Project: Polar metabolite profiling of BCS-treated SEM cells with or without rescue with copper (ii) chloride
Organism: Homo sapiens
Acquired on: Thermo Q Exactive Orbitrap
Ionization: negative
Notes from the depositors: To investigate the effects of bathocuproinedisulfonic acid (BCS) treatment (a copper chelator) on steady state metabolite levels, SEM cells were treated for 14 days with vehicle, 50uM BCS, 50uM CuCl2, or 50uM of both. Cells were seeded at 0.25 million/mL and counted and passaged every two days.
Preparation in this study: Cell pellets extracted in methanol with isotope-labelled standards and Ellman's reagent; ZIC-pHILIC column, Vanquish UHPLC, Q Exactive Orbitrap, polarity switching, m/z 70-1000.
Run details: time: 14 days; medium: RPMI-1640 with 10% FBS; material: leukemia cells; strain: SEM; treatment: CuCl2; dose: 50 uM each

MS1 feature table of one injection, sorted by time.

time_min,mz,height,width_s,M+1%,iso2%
7.21,273.025,2.9e5,6,-,-
7.21,113.024,2.8e5,15,-,-
7.21,151.026,2.7e5,7,-,-
7.21,361.023,2.7e5,8,-,-
7.21,405.068,2.5e5,7,-,-
7.21,211.025,2.4e5,10,-,-
7.21,109.029,2.3e5,9,-,-
7.21,437.034,2.3e5,9,-,-
7.21,471.078,1.8e5,8,-,-
7.21,307.067,1.7e5,12,-,-
7.21,109.066,1.7e5,6,-,-
7.21,357.047,1.6e5,12,-,-
7.21,449.094,1.5e5,3,-,-
7.21,225.040,1.1e5,7,-,-
7.23,505.060,3.7e5,7,-,-
7.23,274.481,6.9e5,9,23,-
7.23,127.004,6.5e5,16,-,-
7.23,243.062,2.9e5,6,-,-
7.23,556.983,2.7e5,9,-,-
7.23,321.018,2.6e5,9,-,-
7.23,501.089,2.3e5,8,-,-
7.23,137.036,2.0e5,37,-,-
7.23,239.020,1.9e5,16,-,-
7.23,155.035,1.8e5,12,-,-
7.23,658.991,1.5e5,7,-,-
7.23,263.018,1.4e5,12,-,-
7.23,421.062,1.3e5,4,-,-
7.23,369.047,1.2e5,19,-,-
7.23,393.068,1.2e5,6,-,-
7.23,277.991,1.1e5,28,-,-
7.23,265.000,1.1e5,7,-,-
7.25,327.960,8.0e5,7,12,-
7.25,316.740,3.8e5,9,-,-
7.25,389.819,3.1e5,9,-,-
7.25,586.993,2.1e5,9,-,-
7.25,318.738,2.0e5,6,-,-
7.25,637.010,1.8e5,12,-,-
7.26,187.098,1.0e6,21,-,-
7.26,296.476,9.4e5,10,32,-
7.26,219.051,5.8e5,40,-,-
7.26,157.051,2.6e5,10,-,-
7.26,243.023,2.5e5,13,-,-
7.26,234.034,2.2e5,8,-,-
7.26,297.474,2.0e5,8,-,-
7.26,237.487,2.0e5,6,-,-
7.26,163.077,1.3e5,21,-,-
7.26,577.059,1.3e5,7,-,-
7.26,680.977,1.0e5,3,-,-
7.28,298.003,1.2e6,13,14,-
7.28,391.089,2.7e5,16,-,-
7.28,258.062,1.3e5,13,-,-
7.28,372.972,1.2e5,6,-,-
7.28,303.036,1.2e6,27,13,-
7.28,387.821,7.3e5,9,-,-
7.28,215.020,5.1e5,13,-,-
7.28,143.035,2.5e5,13,-,-
7.28,171.041,2.2e5,16,-,-
7.28,701.027,1.8e5,9,-,-
7.28,139.005,1.8e5,16,-,-
7.28,197.977,1.7e5,9,-,-
7.28,201.004,1.7e5,6,-,-
7.28,199.991,1.5e5,25,-,-
7.28,361.042,1.2e5,6,-,-
7.30,619.099,1.0e5,7,-,-
7.31,120.070,1.8e6,10,-,-
7.31,139.999,3.7e5,10,-,-
7.31,195.030,3.6e5,13,-,-
7.31,240.051,2.2e5,9,-,-
7.31,252.486,2.1e5,6,-,-
7.31,260.049,1.8e5,15,-,-
7.31,255.062,1.7e5,12,-,-
7.33,245.039,9.6e5,12,12,-
7.33,458.903,7.1e5,31,-,-
7.33,305.033,2.3e5,16,-,-
7.33,295.046,2.1e5,9,-,-
7.33,355.001,1.6e5,11,-,-
7.33,207.023,1.5e5,9,-,-
7.33,321.064,1.4e5,8,-,-
7.33,228.997,1.2e5,5,-,-
7.33,407.063,1.1e5,7,-,-
7.33,393.982,1.0e5,10,-,-
7.33,221.155,1.0e5,7,-,-
7.33,303.053,1.0e5,7,-,-
7.35,419.064,4.3e5,6,24,-
7.35,418.068,1.7e5,6,-,-
7.36,265.074,5.0e5,8,-,-
7.36,460.901,3.3e5,28,-,-
7.36,375.075,2.3e5,12,-,-
7.36,163.062,2.1e5,18,-,-
7.36,116.928,1.7e5,15,-,-
7.36,398.966,1.4e5,16,-,-
7.36,151.981,1.3e5,10,-,-
7.36,124.018,1.3e5,6,-,-
7.36,137.105,1.0e5,21,-,-
7.38,228.013,2.1e6,3,8,-
7.38,758.972,1.9e6,6,-,-
7.38,259.977,1.5e6,13,-,-
7.38,363.997,1.3e6,3,-,-
7.38,164.989,8.8e5,36,-,-
7.38,245.015,8.4e5,3,-,-
7.38,394.938,7.3e5,39,-,-
7.38,269.039,6.8e5,3,-,-
7.38,394.944,6.5e5,9,-,-
7.38,537.009,4.9e5,3,-,-
7.38,812.924,4.2e5,13,36,-
7.38,261.042,4.1e5,5,-,-
7.38,189.021,4.0e5,10,-,-
7.38,303.974,2.8e5,4,-,-
7.38,273.977,2.7e5,4,-,-
7.38,395.173,2.7e5,22,-,-
7.38,246.023,2.4e5,3,-,-
7.38,237.125,2.2e5,56,-,-
7.38,98.743,2.1e5,39,-,-
7.38,232.974,2.1e5,3,-,-
7.38,355.049,1.9e5,6,-,-
7.38,308.990,1.8e5,25,-,-
7.38,231.990,1.7e5,11,-,-
7.38,233.982,1.6e5,4,-,-
7.38,135.986,1.5e5,7,-,-
7.38,130.087,1.5e5,34,-,-
7.38,276.041,1.5e5,12,-,-
7.38,278.984,1.4e5,4,-,-
7.38,185.969,1.3e5,19,-,-
7.38,201.982,1.3e5,46,-,-
7.38,287.022,1.3e5,7,-,-
7.38,168.984,1.2e5,16,-,-
7.38,264.077,1.2e5,7,-,-
7.38,226.036,1.2e5,12,-,-
7.38,273.073,1.2e5,15,-,-
7.38,231.032,1.1e5,6,-,-
7.38,319.003,1.0e5,6,-,-
7.40,123.015,1.5e6,55,-,-
7.40,253.002,1.1e6,10,6,-
7.40,183.000,9.4e5,34,-,-
7.40,208.993,8.1e5,21,-,-
7.40,151.061,5.2e5,15,-,-
7.40,394.987,3.7e5,40,-,-
7.40,330.980,3.1e5,16,-,-
7.40,304.981,2.8e5,19,-,-
7.40,297.010,2.1e5,10,-,-
7.40,131.016,2.1e5,15,-,-
7.40,207.997,2.0e5,21,-,-
7.40,205.160,1.7e5,40,-,-
7.40,291.053,1.6e5,12,-,-
7.40,244.986,1.4e5,9,-,-
7.42,232.051,1.6e6,14,-,-
7.43,286.970,4.3e5,20,-,-
7.43,142.999,3.9e5,18,-,-
7.43,214.036,3.6e5,18,-,-
7.43,294.179,1.9e5,52,-,-
7.43,288.917,1.9e5,27,-,-
7.43,115.004,1.5e5,12,-,-
7.43,249.150,1.4e5,24,-,-
7.43,261.149,1.4e5,12,-,-
7.45,166.054,1.3e6,48,-,-
7.45,234.051,6.5e5,12,21,-
7.45,106.996,2.0e5,34,-,-
7.45,146.025,1.7e5,9,-,-
7.45,136.040,1.5e5,16,-,-
7.45,372.994,1.4e5,31,-,-
7.45,158.127,1.4e5,46,-,-
7.45,241.217,1.2e5,42,-,-
7.48,80.965,7.5e5,52,-,-
7.48,171.103,4.0e5,52,-,-
7.48,220.179,3.3e5,13,-,-
7.48,185.112,2.9e5,53,-,-
7.48,81.046,2.4e5,51,-,-
7.48,169.098,2.1e5,25,-,-
7.48,223.029,2.1e5,10,-,-
7.48,100.986,2.1e5,37,-,-
7.48,172.998,2.0e5,16,-,-
7.48,166.015,2.0e5,43,-,-
7.48,752.977,1.9e5,28,-,-
7.48,239.060,1.9e5,14,-,-
7.48,105.047,1.8e5,13,-,-
7.48,494.970,1.6e5,12,-,-
7.48,459.905,1.5e5,27,-,-
7.48,139.040,1.4e5,12,-,-
7.48,161.036,1.3e5,13,-,-
7.48,96.009,1.3e5,10,-,-
7.48,388.989,1.2e5,9,-,-
7.48,221.155,1.1e5,15,-,-
7.48,366.970,1.1e5,13,-,-
7.48,72.993,1.0e5,7,-,-
7.50,308.981,2.0e6,3,14,-
7.50,380.987,1.9e6,3,16,10
7.50,228.013,1.8e6,3,-,-
7.50,276.987,1.6e6,3,-,-
7.50,260.992,1.6e6,3,8,6
7.50,269.039,1.2e6,4,-,-
7.50,229.987,1.1e6,3,-,-
7.50,321.001,1.0e6,3,18,-
7.50,245.015,9.1e5,4,-,-
7.50,625.952,9.0e5,36,24,14
7.50,566.967,8.4e5,3,22,-
7.50,416.947,8.0e5,6,15,-
7.50,321.985,7.2e5,3,-,-
7.50,398.958,6.9e5,4,-,-
7.50,394.758,6.8e5,6,-,-
7.50,275.980,6.2e5,3,-,-
